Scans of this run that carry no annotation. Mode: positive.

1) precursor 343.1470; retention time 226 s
105.033 60
121.096 8
137.098 9
153.094 10
163.003 9
163.075 100
165.080 8
189.129 9
210.159 9
211.169 8
246.079 9
293.210 17
311.221 9
341.259 8

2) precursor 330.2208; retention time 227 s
105.032 29
120.087 6
125.061 10
149.058 100
150.061 11
209.114 19
237.089 7
260.147 6
265.092 7
269.063 7
291.163 8
295.186 30
296.189 12
328.180 7

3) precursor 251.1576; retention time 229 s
107.085 6
125.097 6
130.930 7
136.117 7
143.053 7
144.091 8
145.096 7
180.943 7
183.067 6
215.067 8
233.146 12
234.149 7
249.148 19
251.161 100

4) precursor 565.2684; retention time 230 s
191.089 9
199.111 9
203.106 8
206.067 8
251.158 9
295.228 9
309.229 8
335.186 8
337.103 100
338.102 9
356.122 8
365.133 12
454.935 14
507.479 10

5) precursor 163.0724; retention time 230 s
99.059 8
103.056 8
105.033 100
106.040 11
130.021 6
131.047 7
145.012 6
145.093 8
146.998 8
163.074 66

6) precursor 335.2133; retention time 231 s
106.036 30
149.058 43
150.064 39
151.091 16
163.077 14
194.157 14
212.982 15
233.060 16
277.175 16
278.170 15
295.077 14
312.025 16
333.203 31
335.213 100

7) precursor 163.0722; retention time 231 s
104.071 5
105.032 100
106.038 11
109.073 7
115.054 5
148.054 6
149.064 5
163.074 55

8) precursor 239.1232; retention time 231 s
95.085 4
105.032 63
106.036 9
129.026 5
131.000 5
141.109 5
156.140 5
163.074 100
164.077 13
177.131 6
221.115 4
223.127 6

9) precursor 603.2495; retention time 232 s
107.087 7
118.076 8
129.071 8
131.082 8
175.075 8
261.109 32
280.162 7
319.678 9
335.222 9
336.242 8
337.099 11
365.132 100
366.136 25
554.612 8

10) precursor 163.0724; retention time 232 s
105.032 100
106.034 9
107.037 6
123.029 4
126.046 7
128.047 5
129.048 5
133.068 5
139.980 9
142.044 4
149.059 6
155.066 4
158.016 4
163.074 89

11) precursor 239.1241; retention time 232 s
105.033 57
106.036 5
163.074 100
164.077 13

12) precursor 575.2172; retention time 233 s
179.105 6
211.169 6
215.026 7
261.108 71
283.081 7
317.212 6
337.103 100
338.107 19
365.131 23
367.183 6
429.180 7
458.781 7
523.357 7
555.132 6

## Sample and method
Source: Homo sapiens
Acquired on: maXis
Study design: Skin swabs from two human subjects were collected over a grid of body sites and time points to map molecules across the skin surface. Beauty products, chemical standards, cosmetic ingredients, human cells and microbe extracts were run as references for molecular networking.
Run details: material: skin swab
Title: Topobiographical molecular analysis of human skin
